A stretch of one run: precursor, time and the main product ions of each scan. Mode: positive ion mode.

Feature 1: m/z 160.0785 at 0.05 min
56.9424 ... 65
72.9370 ... 138
75.0259 ... 90
92.0524 ... 72
97.9686 ... 230
113.9635 ... 999
118.0317 ... 140
127.9791 ... 65
141.9584 ... 121

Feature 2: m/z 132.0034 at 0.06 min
72.9370 ... 999
73.0646 ... 114
75.0259 ... 167
78.9988 ... 165
79.9965 ... 73
87.0439 ... 49
88.0040 ... 214
89.0018 ... 97
90.9474 ... 76
105.0693 ... 48
113.9634 ... 738
115.9639 ... 382
117.9593 ... 201

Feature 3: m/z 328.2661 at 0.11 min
75.0260 ... 857
93.0366 ... 69
98.9841 ... 999
117.0728 ... 120
190.8725 ... 185
208.8822 ... 222
218.8674 ... 344
236.8775 ... 316
246.8622 ... 899
264.8722 ... 320
286.2198 ... 61

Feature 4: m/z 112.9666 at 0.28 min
67.0541 ... 46
72.9370 ... 999
79.0543 ... 49

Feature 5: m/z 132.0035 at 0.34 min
72.9370 ... 999
78.9988 ... 96
79.9964 ... 49
88.0041 ... 126
89.0018 ... 64
90.9475 ... 73
113.9635 ... 773
114.9653 ... 41
115.9639 ... 252
117.9593 ... 120

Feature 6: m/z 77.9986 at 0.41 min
61.0107 ... 331
63.9978 ... 999

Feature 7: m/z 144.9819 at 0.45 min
62.9291 ... 161
67.9349 ... 42
70.9417 ... 41
72.9370 ... 198
84.9595 ... 684
85.9454 ... 105
97.9685 ... 88
100.0755 ... 177
103.9554 ... 999
104.0085 ... 270
108.9613 ... 94
113.9635 ... 530
121.9660 ... 360
122.0190 ... 350
126.9721 ... 92
127.9796 ... 95
131.9615 ... 65
136.0347 ... 41

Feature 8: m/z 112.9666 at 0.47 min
72.9370 ... 999
89.0016 ... 67

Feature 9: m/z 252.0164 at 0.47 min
59.0492 ... 133
72.9368 ... 65
100.9682 ... 69
101.0593 ... 121
105.0332 ... 96
113.9635 ... 628
115.9586 ... 102
120.0569 ... 855
121.0600 ... 67
144.9944 ... 109
149.0232 ... 999
150.0266 ... 114
163.0052 ... 88
163.0754 ... 92
189.0213 ... 250
212.0371 ... 305

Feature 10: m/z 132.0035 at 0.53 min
72.9370 ... 999
78.9988 ... 87
79.9966 ... 45
88.0041 ... 105
89.0018 ... 52
90.9476 ... 86
113.9635 ... 736
115.9639 ... 218
117.9593 ... 109
127.9791 ... 46

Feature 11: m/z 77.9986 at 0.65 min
56.9648 ... 56
61.0108 ... 372
63.9978 ... 999

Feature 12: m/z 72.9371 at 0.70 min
51.5194 ... 481
54.5564 ... 506
55.0544 ... 999
68.0208 ... 494

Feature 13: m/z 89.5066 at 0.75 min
56.9649 ... 591
61.0285 ... 999
72.0442 ... 287
72.0807 ... 248

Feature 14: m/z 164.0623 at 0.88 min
82.0136 ... 999
83.0142 ... 90
84.9595 ... 82
100.0242 ... 240
124.0241 ... 41
127.0238 ... 43
145.0343 ... 146
146.0356 ... 50

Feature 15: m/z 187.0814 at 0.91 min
84.9595 ... 932
85.0133 ... 133
85.9630 ... 113
86.9557 ... 167
86.9637 ... 110
86.9926 ... 115
99.0290 ... 76
100.9566 ... 94
100.9908 ... 101
101.9644 ... 281
110.0085 ... 434
113.9635 ... 124
116.9514 ... 102
117.0395 ... 93
117.9594 ... 72
119.9750 ... 140
124.0241 ... 171
127.0239 ... 312
128.0175 ... 134
129.0140 ... 89
129.0227 ... 84
129.0393 ... 146
142.0347 ... 90
145.0343 ... 999
146.0358 ... 359
146.9963 ... 326
147.0320 ... 308
147.0501 ... 403

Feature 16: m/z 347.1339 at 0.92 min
75.0260 ... 999
84.9595 ... 136
117.0727 ... 103
182.9624 ... 101
186.9228 ... 72
198.9396 ... 229
200.9728 ... 416
201.9739 ... 85
202.9710 ... 43
214.9170 ... 669
216.9500 ... 182
218.9830 ... 174
232.9278 ... 122
235.0083 ... 115
240.9530 ... 80
258.9275 ... 43
286.2189 ... 462
287.2227 ... 145
304.2298 ... 197
305.2329 ... 81
314.9528 ... 44

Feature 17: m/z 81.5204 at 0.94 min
53.0188 ... 252
58.9980 ... 204
62.0239 ... 917
67.0216 ... 101
71.0290 ... 999
78.0368 ... 95

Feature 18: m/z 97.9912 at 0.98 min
56.9650 ... 999
61.0075 ... 49
62.0239 ... 69
70.0124 ... 50
71.0290 ... 58
82.0137 ... 107

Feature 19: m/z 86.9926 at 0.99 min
56.9650 ... 999
61.0074 ... 105
68.9821 ... 41
70.0125 ... 137
70.9804 ... 43
79.0178 ... 52
82.0137 ... 89

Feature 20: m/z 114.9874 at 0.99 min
56.9650 ... 848
62.0239 ... 449
63.0227 ... 91
69.0315 ... 43
71.0290 ... 575
72.0277 ... 117
78.0368 ... 88
82.0136 ... 999
83.0141 ... 144
84.0112 ... 186
100.0242 ... 76
104.9077 ... 43

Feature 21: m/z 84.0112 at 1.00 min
54.0177 ... 102
56.9650 ... 98
58.9979 ... 29
59.9986 ... 88
60.9955 ... 154
62.0239 ... 69
63.0227 ... 471
68.0204 ... 72
71.0290 ... 93
72.0278 ... 662
79.0356 ... 28
82.0136 ... 245
84.0112 ... 999

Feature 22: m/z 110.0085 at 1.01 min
56.9650 ... 867
61.0074 ... 661
70.0125 ... 999
79.0177 ... 305

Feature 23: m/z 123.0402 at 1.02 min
56.9650 ... 316
61.0074 ... 580
68.9821 ... 726
69.9828 ... 98
70.0125 ... 641
79.0177 ... 226
82.0137 ... 999
83.0143 ... 91
86.9926 ... 352
87.9934 ... 44
100.0243 ... 112

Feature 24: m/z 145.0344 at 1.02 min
68.9821 ... 119
82.0136 ... 258
84.9595 ... 622
86.9926 ... 90
110.0085 ... 999
128.0190 ... 187

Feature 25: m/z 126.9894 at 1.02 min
66.0189 ... 49
68.9821 ... 746
82.0136 ... 999
84.9595 ... 319
86.9926 ... 201
100.0241 ... 104
110.0085 ... 819

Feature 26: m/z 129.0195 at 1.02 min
66.0190 ... 50
68.9822 ... 854
69.9828 ... 235
70.9797 ... 236
82.0137 ... 999
83.0142 ... 284
84.0113 ... 297
86.9927 ... 198
87.9933 ... 63
88.9902 ... 53
100.0242 ... 97
110.0086 ... 731
111.0094 ... 256
112.0061 ... 242
129.0204 ... 44

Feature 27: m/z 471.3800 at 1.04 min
84.9596 ... 141
182.9632 ... 45
186.9227 ... 85
198.9397 ... 576
199.9414 ... 124
200.9371 ... 193
200.9724 ... 177
202.9714 ... 80
214.9173 ... 999
216.9503 ... 360
217.9519 ... 110
218.9493 ... 104
218.9843 ... 72
232.9287 ... 134
328.8969 ... 82
344.8747 ... 44

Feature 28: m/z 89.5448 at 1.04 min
56.9649 ... 999
61.0073 ... 88
62.0239 ... 94
70.0125 ... 110
70.9804 ... 47
71.0290 ... 132
82.0136 ... 215

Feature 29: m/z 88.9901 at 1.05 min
53.0188 ... 115
56.9650 ... 999
58.9980 ... 65
60.9579 ... 44
61.0074 ... 81
62.0239 ... 313
70.0126 ... 118
70.9804 ... 62
71.0291 ... 373
78.0368 ... 42
82.0137 ... 718
83.0142 ... 42

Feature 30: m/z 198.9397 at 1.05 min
69.0697 ... 44
84.0113 ... 46
84.9596 ... 999
98.9750 ... 171
110.0088 ... 108
111.0093 ... 280
112.0061 ... 688
130.0162 ... 134
159.0499 ... 53

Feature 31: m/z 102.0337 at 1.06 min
56.9650 ... 999
60.9579 ... 41
61.0074 ... 376
70.0126 ... 420
70.9804 ... 44
71.0290 ... 42
79.0178 ... 126
82.0137 ... 115
84.0113 ... 57
84.9596 ... 302

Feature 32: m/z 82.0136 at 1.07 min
53.0188 ... 151
58.9979 ... 131
62.0239 ... 462
67.0216 ... 40
69.0316 ... 23
71.0290 ... 468
78.0367 ... 56
82.0136 ... 999

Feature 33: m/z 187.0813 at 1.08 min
68.9822 ... 85
82.0137 ... 67
84.9595 ... 999
85.0133 ... 99
85.9629 ... 171
86.9556 ... 257
86.9639 ... 163
86.9926 ... 101
101.9645 ... 109
104.9077 ... 86
110.0085 ... 549
117.0395 ... 79
119.9750 ... 65
124.0242 ... 179
125.9860 ... 92
126.9899 ... 76
127.0238 ... 264
128.0179 ... 167
129.0143 ... 98
129.0218 ... 73
129.0394 ... 143
132.9025 ... 62
142.0347 ... 72
145.0343 ... 626
146.0358 ... 254
146.9963 ... 139
147.0322 ... 175
147.0503 ... 343

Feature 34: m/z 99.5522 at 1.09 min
56.9649 ... 999
61.0074 ... 392
70.0125 ... 438
79.0177 ... 161
82.0136 ... 360

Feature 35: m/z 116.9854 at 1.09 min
56.9650 ... 216
82.0136 ... 999
100.0242 ... 106

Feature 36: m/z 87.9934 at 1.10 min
56.9650 ... 999
61.0074 ... 112
70.0125 ... 136
70.9804 ... 50
79.0177 ... 46
82.0137 ... 40

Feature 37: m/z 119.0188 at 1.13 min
56.9650 ... 79
61.0075 ... 87
68.9822 ... 221
70.0126 ... 86
82.0137 ... 999
83.0143 ... 312
84.0113 ... 374
85.0134 ... 43
86.9927 ... 129
100.0243 ... 222
101.0083 ... 86
101.0250 ... 67
102.0218 ... 77

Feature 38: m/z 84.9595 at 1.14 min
56.9650 ... 999
82.0133 ... 175
84.9596 ... 918

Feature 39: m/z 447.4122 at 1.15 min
84.9596 ... 109
182.9632 ... 41
186.9235 ... 98
198.9398 ... 852
199.9417 ... 57
200.9382 ... 53
200.9737 ... 240
214.9171 ... 999
216.9505 ... 599
217.9514 ... 63
218.9486 ... 134
218.9838 ... 100
232.9269 ... 181
296.9438 ... 58
312.9199 ... 50
314.9532 ... 111
328.8976 ... 117
344.8744 ... 63

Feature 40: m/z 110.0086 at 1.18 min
56.9650 ... 857
61.0075 ... 877
70.0126 ... 999
79.0177 ... 266
82.0135 ... 57

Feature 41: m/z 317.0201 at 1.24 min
58.0346 ... 135
84.9597 ... 268
88.9175 ... 135
137.0594 ... 204
149.0598 ... 281
151.0748 ... 149
161.0602 ... 193
164.0710 ... 197
165.0007 ... 214
168.0631 ... 187
170.9462 ... 164
178.0859 ... 999
179.0705 ... 552
196.0966 ... 255
198.9398 ... 841
200.9727 ... 262
210.9935 ... 229
214.9176 ... 905
216.9506 ... 714
220.0958 ... 227
228.9863 ... 333
229.0057 ... 192
230.0346 ... 168
230.8900 ... 566
271.0514 ... 181
278.7968 ... 153
298.1281 ... 208
300.0403 ... 177

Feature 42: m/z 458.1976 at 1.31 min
146.0809 ... 319
180.1013 ... 203
291.0580 ... 57
313.1235 ... 999
314.1254 ... 86
331.1338 ... 603
332.1368 ... 82

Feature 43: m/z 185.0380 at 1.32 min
69.0447 ... 53
73.0283 ... 45
75.0261 ... 64
84.9595 ... 999
85.0283 ... 45
98.9612 ... 169
98.9751 ... 81
99.9690 ... 372
101.0072 ... 43
107.0855 ... 43
110.0123 ... 83
113.9632 ... 47
114.9561 ... 137
115.9640 ... 90
117.9795 ... 212
119.0175 ... 78
125.9859 ... 175
127.0239 ... 52
127.9754 ... 46
143.0184 ... 59
143.0633 ... 91
143.9589 ... 108
145.0343 ... 195
167.0991 ... 64

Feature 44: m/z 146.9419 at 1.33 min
82.0651 ... 157
100.0755 ... 999
101.0787 ... 105

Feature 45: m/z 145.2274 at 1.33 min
82.0650 ... 129
100.0755 ... 999

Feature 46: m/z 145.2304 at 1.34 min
82.0650 ... 129
100.0755 ... 999

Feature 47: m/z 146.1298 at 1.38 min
82.0651 ... 139
100.0756 ... 999

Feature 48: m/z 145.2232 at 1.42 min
82.0650 ... 130
100.0755 ... 999

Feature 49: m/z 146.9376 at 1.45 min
82.0650 ... 170
100.0755 ... 999
101.0788 ... 109

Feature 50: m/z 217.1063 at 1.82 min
55.0543 ... 34
69.0699 ... 92
82.0650 ... 116
83.0491 ... 144
85.0645 ... 26
89.0593 ... 36
96.0443 ... 161
96.9608 ... 28
101.0598 ... 72
111.0439 ... 320
111.1166 ... 59
113.9635 ... 30
121.0647 ... 616
122.0680 ... 93
128.9504 ... 29
129.0542 ... 27
129.0699 ... 27
155.0702 ... 622
156.0734 ... 30
173.0807 ... 500
174.0842 ... 30
176.9841 ... 29
199.0960 ... 69
217.1052 ... 999

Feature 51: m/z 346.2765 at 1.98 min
75.0259 ... 999
93.0365 ... 82
117.0727 ... 133
153.0179 ... 734
154.0211 ... 121
242.2300 ... 52
286.2189 ... 581
287.2216 ... 66
304.2296 ... 213

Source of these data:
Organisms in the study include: Aspergillaceae sp., Meruliaceae sp.
Mass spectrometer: Q Exactive Plus
Extract: 50/50 methanol/water
Material: unwetted wood shavings
Study: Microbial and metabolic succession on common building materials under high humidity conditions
